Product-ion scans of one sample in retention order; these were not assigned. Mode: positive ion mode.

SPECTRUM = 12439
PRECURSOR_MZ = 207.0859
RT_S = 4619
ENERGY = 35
idx,m/z,Abundance (%)
1,189.005,100
2,179.058,10
3,177.056,9
4,176.061,22
5,174.902,6
6,163.037,42
7,151.009,95
8,146.864,23
9,145.106,26
10,133.000,49
11,128.964,21
12,110.984,8
13,89.029,21
14,68.988,10
$$$$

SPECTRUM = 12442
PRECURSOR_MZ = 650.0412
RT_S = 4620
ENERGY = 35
idx,m/z,Abundance (%)
1,631.585,100
2,603.177,38
3,589.123,18
4,566.782,20
5,534.092,29
6,480.488,19
7,475.210,32
8,467.118,25
9,466.254,28
10,435.527,21
11,418.411,34
12,413.822,46
13,271.164,60
14,237.256,19
$$$$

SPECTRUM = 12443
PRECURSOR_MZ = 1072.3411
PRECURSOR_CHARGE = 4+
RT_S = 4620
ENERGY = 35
idx,m/z,Abundance (%)
1,1414.657,14
2,1321.613,25
3,1292.547,73
4,1260.361,15
5,1235.583,55
6,1234.574,75
7,910.628,14
8,909.636,100
9,908.669,50
10,845.148,18
11,843.338,17
12,779.255,20
13,410.419,16
14,409.383,21
$$$$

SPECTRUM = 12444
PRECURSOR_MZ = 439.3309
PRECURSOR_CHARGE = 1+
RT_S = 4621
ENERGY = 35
idx,m/z,Abundance (%)
1,430.810,20
2,422.287,81
3,395.856,14
4,383.259,22
5,380.191,28
6,359.814,15
7,299.300,71
8,264.741,26
9,259.110,12
10,253.152,23
11,221.235,100
12,220.060,44
13,219.115,28
14,129.960,14
$$$$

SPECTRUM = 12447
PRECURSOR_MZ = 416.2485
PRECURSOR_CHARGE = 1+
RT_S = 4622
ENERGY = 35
idx,m/z,Abundance (%)
1,399.120,4
2,398.391,22
3,381.000,100
4,380.328,17
5,338.810,5
6,309.167,4
$$$$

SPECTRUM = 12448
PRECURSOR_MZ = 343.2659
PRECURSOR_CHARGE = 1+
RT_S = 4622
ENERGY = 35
idx,m/z,Abundance (%)
1,325.211,100
2,307.303,5
$$$$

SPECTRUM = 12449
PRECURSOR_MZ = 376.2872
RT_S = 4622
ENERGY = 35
idx,m/z,Abundance (%)
1,358.305,100
2,353.100,22
3,341.347,53
4,340.140,32
5,335.222,23
6,327.338,31
7,320.155,70
8,319.062,33
9,286.888,32
10,168.936,25
11,162.956,15
12,153.058,15
13,123.058,15
14,113.997,15
$$$$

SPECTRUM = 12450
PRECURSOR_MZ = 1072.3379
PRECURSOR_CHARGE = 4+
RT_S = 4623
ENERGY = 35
idx,m/z,Abundance (%)
1,1504.891,16
2,1365.447,23
3,1293.852,33
4,1293.020,73
5,1259.977,24
6,1236.253,20
7,1235.402,100
8,1234.581,42
9,1030.923,18
10,910.493,35
11,909.687,68
12,908.585,31
13,895.448,17
14,843.349,15
$$$$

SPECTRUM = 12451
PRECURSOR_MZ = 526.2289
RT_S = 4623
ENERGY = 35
idx,m/z,Abundance (%)
1,524.568,16
2,509.163,42
3,508.477,83
4,507.682,100
5,495.413,14
6,490.241,40
7,480.265,32
8,478.210,20
9,468.207,15
10,466.397,27
11,406.055,31
12,393.277,18
13,342.190,19
14,287.731,33
$$$$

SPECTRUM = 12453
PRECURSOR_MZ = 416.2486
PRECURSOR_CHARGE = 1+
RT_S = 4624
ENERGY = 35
idx,m/z,Abundance (%)
1,399.017,11
2,398.358,11
3,397.730,7
4,381.011,100
5,379.997,9
$$$$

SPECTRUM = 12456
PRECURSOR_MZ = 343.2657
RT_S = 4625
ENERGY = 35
idx,m/z,Abundance (%)
1,325.241,100
2,307.304,4
$$$$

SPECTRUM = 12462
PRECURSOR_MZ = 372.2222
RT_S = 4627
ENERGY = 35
idx,m/z,Abundance (%)
1,363.027,7
2,356.182,9
3,355.392,30
4,354.327,100
5,353.239,18
6,344.406,9
7,343.309,11
8,341.338,10
9,326.393,10
10,310.965,8
11,309.076,23
12,250.178,7
13,191.850,8
14,187.164,9
$$$$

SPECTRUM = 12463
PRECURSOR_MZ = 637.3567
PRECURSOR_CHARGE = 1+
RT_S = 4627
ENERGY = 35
idx,m/z,Abundance (%)
1,620.917,19
2,619.460,100
3,605.410,33
4,601.562,17
5,593.268,17
6,562.962,29
7,556.162,19
8,509.408,18
9,505.255,34
10,479.574,20
11,430.230,23
12,373.460,24
13,353.397,27
14,301.078,75
$$$$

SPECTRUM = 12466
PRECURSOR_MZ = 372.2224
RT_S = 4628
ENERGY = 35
idx,m/z,Abundance (%)
1,355.041,4
2,354.245,18
3,283.318,100
$$$$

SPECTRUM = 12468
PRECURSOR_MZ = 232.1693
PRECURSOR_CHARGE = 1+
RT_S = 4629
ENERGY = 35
idx,m/z,Abundance (%)
1,148.074,18
2,122.012,100
3,104.953,59
$$$$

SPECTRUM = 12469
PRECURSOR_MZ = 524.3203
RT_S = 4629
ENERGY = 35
idx,m/z,Abundance (%)
1,515.366,17
2,507.376,33
3,506.519,100
4,494.290,21
5,492.453,17
6,489.412,76
7,488.529,20
8,468.344,28
9,466.511,22
10,464.554,22
11,463.894,74
12,432.013,16
13,360.930,17
14,295.334,18
$$$$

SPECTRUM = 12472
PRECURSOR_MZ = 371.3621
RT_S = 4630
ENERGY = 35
idx,m/z,Abundance (%)
1,362.319,16
2,355.128,6
3,353.260,100
4,343.132,12
5,339.057,5
6,326.984,6
7,311.314,5
8,270.940,5
9,253.055,4
10,229.086,10
11,222.907,4
12,186.206,24
13,181.217,7
14,133.085,8
$$$$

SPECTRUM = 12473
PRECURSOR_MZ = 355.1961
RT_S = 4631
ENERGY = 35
idx,m/z,Abundance (%)
1,337.290,100
2,336.406,20
3,332.082,5
4,331.313,5
5,327.291,5
6,326.357,18
7,314.373,12
8,313.354,33
9,297.101,4
10,267.024,9
$$$$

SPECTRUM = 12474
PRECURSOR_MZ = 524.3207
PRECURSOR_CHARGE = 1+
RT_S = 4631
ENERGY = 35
idx,m/z,Abundance (%)
1,508.055,14
2,506.711,100
3,494.339,23
4,489.261,46
5,466.395,20
6,442.955,14
7,420.322,29
8,403.989,25
9,372.339,45
10,359.735,19
11,325.269,54
12,295.049,20
13,271.164,20
14,192.985,26
$$$$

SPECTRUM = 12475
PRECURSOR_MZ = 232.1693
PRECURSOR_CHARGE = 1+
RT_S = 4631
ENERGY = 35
idx,m/z,Abundance (%)
1,148.027,15
2,122.022,100
3,104.948,59
$$$$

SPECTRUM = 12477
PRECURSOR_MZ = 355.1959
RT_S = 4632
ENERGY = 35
idx,m/z,Abundance (%)
1,337.307,100
2,336.367,15
3,327.408,10
4,326.404,26
5,314.219,13
6,309.243,4
7,295.344,5
8,283.189,4
9,266.988,6
$$$$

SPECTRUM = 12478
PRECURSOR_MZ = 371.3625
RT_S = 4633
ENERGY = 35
idx,m/z,Abundance (%)
1,354.195,6
2,353.347,100
3,335.183,9
4,329.166,9
5,325.226,17
6,295.107,6
7,268.761,9
8,225.093,7
9,197.019,12
10,186.161,31
11,171.085,9
12,168.897,5
13,132.888,10
14,123.120,8
$$$$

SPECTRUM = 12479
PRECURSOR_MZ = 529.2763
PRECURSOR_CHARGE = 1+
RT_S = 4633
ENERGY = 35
idx,m/z,Abundance (%)
1,365.227,100
$$$$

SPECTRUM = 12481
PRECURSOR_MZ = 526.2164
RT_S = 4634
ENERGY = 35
idx,m/z,Abundance (%)
1,509.112,27
2,508.076,100
3,489.703,22
4,476.551,19
5,453.723,13
6,438.412,14
7,410.423,19
8,363.979,23
9,362.245,29
10,327.171,19
11,283.197,15
12,281.042,18
13,270.809,17
14,234.933,22
$$$$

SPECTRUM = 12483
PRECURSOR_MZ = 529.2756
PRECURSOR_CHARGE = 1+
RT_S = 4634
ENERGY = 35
idx,m/z,Abundance (%)
1,365.242,100
$$$$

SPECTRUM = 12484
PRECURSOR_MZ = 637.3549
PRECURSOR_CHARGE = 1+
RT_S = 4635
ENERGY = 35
idx,m/z,Abundance (%)
1,628.335,21
2,619.129,100
3,601.734,17
4,504.955,39
5,495.515,16
6,489.154,23
7,481.441,16
8,390.823,19
9,384.220,14
10,301.184,57
11,263.005,20
12,252.160,26
13,235.119,21
14,207.106,22
$$$$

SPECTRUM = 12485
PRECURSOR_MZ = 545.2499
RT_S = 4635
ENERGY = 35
idx,m/z,Abundance (%)
1,527.496,100
2,526.415,40
3,513.383,14
4,508.430,14
5,500.780,15
6,499.317,20
7,483.416,18
8,477.374,30
9,470.551,15
10,469.377,25
11,461.250,25
12,291.062,27
13,227.001,13
14,221.030,19
$$$$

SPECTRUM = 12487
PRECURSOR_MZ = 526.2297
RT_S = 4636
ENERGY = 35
idx,m/z,Abundance (%)
1,509.368,80
2,508.147,66
3,507.524,100
4,494.005,39
5,490.407,27
6,480.516,25
7,444.318,42
8,405.415,33
9,362.957,26
10,355.049,49
11,354.284,27
12,313.376,22
13,294.221,29
14,242.300,25
$$$$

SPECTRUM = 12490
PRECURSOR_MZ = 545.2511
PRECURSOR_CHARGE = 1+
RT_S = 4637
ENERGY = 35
idx,m/z,Abundance (%)
1,527.666,41
2,526.879,100
3,513.561,22
4,499.607,37
5,497.166,24
6,431.228,19
7,383.057,21
8,356.888,20
9,321.249,21
10,302.260,22
11,280.014,23
12,271.067,18
13,267.065,17
14,252.979,18
$$$$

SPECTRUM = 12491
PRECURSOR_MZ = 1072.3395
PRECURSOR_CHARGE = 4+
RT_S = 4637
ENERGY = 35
idx,m/z,Abundance (%)
1,1537.830,18
2,1534.027,21
3,1321.675,23
4,1292.553,100
5,1259.866,19
6,1259.253,42
7,1235.998,45
8,1235.104,56
9,1169.742,24
10,909.583,63
11,908.555,67
12,844.952,19
13,508.547,21
14,409.445,34
$$$$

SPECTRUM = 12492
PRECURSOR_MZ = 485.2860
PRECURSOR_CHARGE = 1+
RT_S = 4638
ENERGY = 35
idx,m/z,Abundance (%)
1,480.725,18
2,467.263,100
3,454.043,22
4,450.131,25
5,439.026,29
6,425.068,21
7,419.350,18
8,403.973,35
9,398.695,20
10,339.054,19
11,320.824,24
12,307.247,27
13,277.040,30
14,183.990,21
$$$$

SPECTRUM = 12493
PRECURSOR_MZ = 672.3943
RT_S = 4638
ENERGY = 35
idx,m/z,Abundance (%)
1,654.205,68
2,636.783,48
3,627.227,28
4,553.991,31
5,538.705,28
6,513.717,26
7,487.219,29
8,481.362,28
9,475.355,100
10,463.549,27
11,460.319,37
12,454.180,43
13,257.070,26
14,195.090,26
$$$$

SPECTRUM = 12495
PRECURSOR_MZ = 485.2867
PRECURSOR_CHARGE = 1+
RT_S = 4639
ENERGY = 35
idx,m/z,Abundance (%)
1,468.311,82
2,467.271,78
3,454.408,30
4,453.155,34
5,441.106,58
6,427.335,26
7,425.837,26
8,397.710,32
9,397.077,84
10,386.155,25
11,375.218,43
12,350.115,100
13,239.126,43
14,151.021,34
$$$$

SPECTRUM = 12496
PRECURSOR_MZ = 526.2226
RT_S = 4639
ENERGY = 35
idx,m/z,Abundance (%)
1,509.303,100
2,508.440,85
3,501.699,24
4,484.962,45
5,465.802,47
6,455.010,33
7,445.475,21
8,401.452,21
9,397.850,33
10,381.844,20
11,380.065,57
12,189.880,26
13,177.045,44
14,171.930,35
$$$$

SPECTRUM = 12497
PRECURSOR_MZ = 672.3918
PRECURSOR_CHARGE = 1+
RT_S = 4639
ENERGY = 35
idx,m/z,Abundance (%)
1,653.351,40
2,637.371,34
3,636.458,59
4,629.353,69
5,618.220,23
6,598.480,29
7,587.242,22
8,578.874,30
9,535.337,45
10,466.443,21
11,397.908,21
12,345.836,23
13,310.327,34
14,293.040,100
$$$$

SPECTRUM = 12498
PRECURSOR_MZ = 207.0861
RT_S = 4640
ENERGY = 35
idx,m/z,Abundance (%)
1,188.965,100
2,178.895,10
3,177.119,7
4,176.093,15
5,175.202,4
6,163.120,8
7,151.054,89
8,146.874,23
9,144.983,31
10,133.054,39
11,128.945,32
12,110.994,10
13,88.964,21
14,68.957,6
$$$$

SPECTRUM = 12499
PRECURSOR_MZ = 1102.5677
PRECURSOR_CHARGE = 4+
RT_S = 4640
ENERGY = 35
idx,m/z,Abundance (%)
1,1991.479,24
2,1808.904,53
3,1563.387,24
4,1426.216,91
5,1413.477,23
6,1405.812,23
7,1376.936,59
8,1370.500,67
9,1229.514,51
10,1177.532,31
11,1069.666,59
12,1065.137,100
13,1028.547,45
14,940.213,30
$$$$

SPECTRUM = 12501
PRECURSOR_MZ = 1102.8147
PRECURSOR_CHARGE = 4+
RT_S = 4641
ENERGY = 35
idx,m/z,Abundance (%)
1,1592.905,30
2,1487.629,58
3,1413.483,85
4,1391.250,30
5,1375.970,51
6,1370.984,51
7,1327.162,59
8,1300.880,37
9,1228.814,30
10,1177.583,40
11,1069.159,100
12,1064.776,69
13,1045.228,62
14,940.214,34
$$$$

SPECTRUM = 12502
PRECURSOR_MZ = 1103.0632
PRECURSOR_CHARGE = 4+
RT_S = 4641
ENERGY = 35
idx,m/z,Abundance (%)
1,1678.695,39
2,1487.272,41
3,1425.573,85
4,1376.537,100
5,1327.528,56
6,1301.396,36
7,1268.188,54
8,1205.990,58
9,1177.755,55
10,1069.552,92
11,1064.985,67
12,1028.053,49
13,1025.657,36
14,1006.651,35
$$$$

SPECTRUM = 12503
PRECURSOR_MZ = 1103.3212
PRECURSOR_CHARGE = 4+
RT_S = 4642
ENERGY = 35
idx,m/z,Abundance (%)
1,1735.864,33
2,1629.389,25
3,1593.638,23
4,1425.851,32
5,1414.203,31
6,1376.526,78
7,1357.132,30
8,1327.532,31
9,1312.255,34
10,1235.392,31
11,1178.100,37
12,1151.501,27
13,1069.522,69
14,1065.218,100
$$$$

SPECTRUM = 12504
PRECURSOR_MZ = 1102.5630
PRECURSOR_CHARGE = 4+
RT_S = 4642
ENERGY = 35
idx,m/z,Abundance (%)
1,1828.074,44
2,1419.088,32
3,1376.186,100
4,1244.102,33
5,1209.484,30
6,1083.227,23
7,1072.187,56
8,1069.142,93
9,1019.441,46
10,946.472,26
11,926.474,30
12,844.519,22
13,805.359,31
14,402.377,39
$$$$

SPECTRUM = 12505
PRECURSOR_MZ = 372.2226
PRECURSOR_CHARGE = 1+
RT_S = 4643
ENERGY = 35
idx,m/z,Abundance (%)
1,356.121,13
2,355.221,69
3,326.881,27
4,313.137,13
5,284.306,21
6,283.343,97
7,233.054,20
8,205.087,92
9,187.064,100
10,183.037,38
11,165.061,58
12,161.099,25
13,153.164,14
14,133.042,27
$$$$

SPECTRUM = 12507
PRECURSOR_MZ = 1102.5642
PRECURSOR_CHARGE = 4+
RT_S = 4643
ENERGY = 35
idx,m/z,Abundance (%)
1,1413.198,82
2,1393.054,100
3,1376.508,93
4,1357.091,60
5,1311.898,97
6,1306.497,32
7,1233.419,49
8,1156.814,60
9,1084.224,68
10,822.789,57
11,810.655,48
12,741.616,57
13,622.100,66
14,412.899,49
$$$$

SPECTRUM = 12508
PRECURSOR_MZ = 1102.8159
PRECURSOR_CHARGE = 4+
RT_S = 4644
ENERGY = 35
idx,m/z,Abundance (%)
1,1808.481,24
2,1754.550,25
3,1735.058,40
4,1725.507,29
5,1581.611,22
6,1376.182,27
7,1327.268,24
8,1300.321,25
9,1229.135,39
10,1177.678,69
11,1157.279,28
12,1069.153,33
13,1064.831,100
14,1006.183,23
$$$$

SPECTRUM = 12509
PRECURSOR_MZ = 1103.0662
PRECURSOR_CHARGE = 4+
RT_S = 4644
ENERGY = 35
idx,m/z,Abundance (%)
1,1990.576,15
2,1678.428,14
3,1593.392,15
4,1405.269,13
5,1377.095,12
6,1376.356,100
7,1357.377,14
8,1327.388,19
9,1267.873,23
10,1177.799,40
11,1151.324,12
12,1069.237,77
13,1064.937,38
14,1028.044,19
$$$$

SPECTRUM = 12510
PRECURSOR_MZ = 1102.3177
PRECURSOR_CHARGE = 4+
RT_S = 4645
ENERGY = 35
idx,m/z,Abundance (%)
1,1340.278,79
2,1084.932,39
3,1069.615,32
4,1056.655,18
5,1044.625,26
6,1014.787,32
7,1009.975,88
8,990.452,75
9,931.620,30
10,921.618,43
11,810.720,100
12,796.055,50
13,770.640,43
14,645.784,32
$$$$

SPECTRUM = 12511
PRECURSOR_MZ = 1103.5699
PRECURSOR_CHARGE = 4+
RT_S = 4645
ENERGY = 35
idx,m/z,Abundance (%)
1,1991.788,31
2,1852.797,38
3,1678.335,29
4,1425.903,49
5,1377.216,23
6,1376.531,53
7,1370.944,40
8,1235.317,24
9,1178.395,36
10,1157.226,21
11,1069.648,100
12,1065.352,98
13,1033.306,24
14,1028.552,23
$$$$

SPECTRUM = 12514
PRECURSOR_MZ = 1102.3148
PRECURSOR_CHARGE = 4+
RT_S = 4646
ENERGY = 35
idx,m/z,Abundance (%)
1,1809.109,33
2,1735.459,38
3,1593.919,35
4,1426.625,19
5,1376.922,69
6,1371.046,22
7,1312.554,24
8,1268.270,40
9,1206.422,19
10,1178.362,25
11,1069.703,100
12,1065.541,32
13,1064.895,17
14,1028.691,45
$$$$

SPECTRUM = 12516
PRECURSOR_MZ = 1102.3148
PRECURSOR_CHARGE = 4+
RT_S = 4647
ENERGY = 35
idx,m/z,Abundance (%)
1,1084.980,100
2,1057.946,32
3,1015.518,46
4,955.641,55
5,902.172,71
6,866.529,51
$$$$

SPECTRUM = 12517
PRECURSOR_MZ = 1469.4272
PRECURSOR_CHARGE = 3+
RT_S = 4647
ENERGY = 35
idx,m/z,Abundance (%)
1,1842.697,30
2,1809.085,13
3,1735.008,42
4,1693.533,26
5,1628.851,9
6,1487.005,14
7,1433.259,17
8,1430.592,7
9,1425.246,100
10,1414.367,10
11,1375.733,7
12,1341.632,7
13,1312.387,8
14,938.162,18
$$$$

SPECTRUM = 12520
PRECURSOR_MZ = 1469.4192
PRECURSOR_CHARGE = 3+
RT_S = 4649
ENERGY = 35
idx,m/z,Abundance (%)
1,1852.074,30
2,1735.050,70
3,1678.321,75
4,1628.656,57
5,1580.891,57
6,1434.491,100
7,1431.213,50
8,1424.945,18
9,1419.865,58
10,1363.534,48
11,1301.354,38
12,1258.238,24
13,1168.501,38
14,1133.066,21
$$$$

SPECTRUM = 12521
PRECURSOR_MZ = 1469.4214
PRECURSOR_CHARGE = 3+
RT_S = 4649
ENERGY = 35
idx,m/z,Abundance (%)
1,1451.204,24
2,1442.916,100
3,1415.308,46
4,1332.616,48
5,1307.209,15
6,1139.095,16
7,905.570,38
$$$$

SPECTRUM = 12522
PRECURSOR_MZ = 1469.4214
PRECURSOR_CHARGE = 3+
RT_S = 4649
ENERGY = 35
idx,m/z,Abundance (%)
1,1990.814,100
2,1982.215,14
3,1888.313,15
4,1852.288,30
5,1808.448,44
6,1735.242,48
7,1678.261,59
8,1425.433,46
9,1419.716,15
10,1412.721,15
11,1376.551,59
12,1370.997,28
13,1300.766,34
14,920.372,22
$$$$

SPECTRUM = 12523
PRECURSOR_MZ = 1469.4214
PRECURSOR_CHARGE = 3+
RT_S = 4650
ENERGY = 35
idx,m/z,Abundance (%)
1,1991.723,24
2,1990.674,20
3,1852.078,58
4,1809.347,19
5,1808.739,51
6,1735.134,100
7,1678.431,49
8,1629.329,32
9,1593.171,21
10,1426.620,28
11,1425.669,97
12,1420.070,26
13,1413.854,31
14,1376.566,69
$$$$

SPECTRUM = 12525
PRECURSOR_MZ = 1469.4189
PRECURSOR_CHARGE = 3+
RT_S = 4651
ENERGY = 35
idx,m/z,Abundance (%)
1,1991.129,100
2,1851.973,28
3,1820.200,31
4,1735.803,39
5,1593.383,49
6,1536.261,20
7,1446.709,27
8,1427.852,26
9,1414.020,41
10,1405.595,44
11,1376.417,33
12,1348.738,16
13,1248.073,33
14,1055.767,30
$$$$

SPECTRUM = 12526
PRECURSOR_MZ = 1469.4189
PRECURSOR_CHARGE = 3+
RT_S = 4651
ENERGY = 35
idx,m/z,Abundance (%)
1,1451.905,37
2,1432.003,100
3,1403.898,76
4,1379.551,40
5,1111.441,73
$$$$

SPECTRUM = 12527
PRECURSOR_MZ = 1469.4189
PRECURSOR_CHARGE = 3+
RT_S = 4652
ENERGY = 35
idx,m/z,Abundance (%)
1,1991.542,17
2,1990.765,29
3,1852.352,20
4,1808.619,62
5,1735.160,71
6,1678.688,29
7,1629.203,33
8,1593.183,16
9,1425.934,71
10,1425.293,100
11,1413.930,36
12,1376.820,18
13,1367.401,11
14,1327.835,14
$$$$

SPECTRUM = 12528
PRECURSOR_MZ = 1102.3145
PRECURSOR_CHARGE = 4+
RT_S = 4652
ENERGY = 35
idx,m/z,Abundance (%)
1,1991.971,18
2,1426.581,34
3,1414.322,30
4,1377.199,100
5,1268.644,26
6,1235.630,22
7,1230.044,19
8,1177.920,31
9,1151.838,34
10,1069.853,44
11,1066.245,32
12,1065.225,49
13,1032.977,20
14,1028.543,38
$$$$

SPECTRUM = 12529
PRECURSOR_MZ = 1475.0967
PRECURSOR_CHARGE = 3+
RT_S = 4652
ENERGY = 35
idx,m/z,Abundance (%)
1,1686.606,47
2,1457.236,100
3,1441.760,34
4,1051.250,25
$$$$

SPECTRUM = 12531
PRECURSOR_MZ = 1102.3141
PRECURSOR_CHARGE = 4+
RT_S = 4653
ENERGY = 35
idx,m/z,Abundance (%)
1,1735.338,17
2,1414.573,20
3,1377.760,13
4,1376.945,64
5,1371.308,27
6,1358.043,15
7,1268.946,19
8,1268.303,23
9,1177.805,16
10,1157.712,19
11,1069.715,100
12,1065.381,86
13,1033.145,38
14,1028.619,15
$$$$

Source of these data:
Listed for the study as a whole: Petroselinum crispum, blank sample
Mass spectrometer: LTQ-FT (Thermo Fisher Scientific)
Sample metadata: tissue: shoot; treatment: greenhouse grown, 34S labeled; cultivar: Paramount; organism: Petroselinum crispum
Project: LC-MS analysis of parsley
Repository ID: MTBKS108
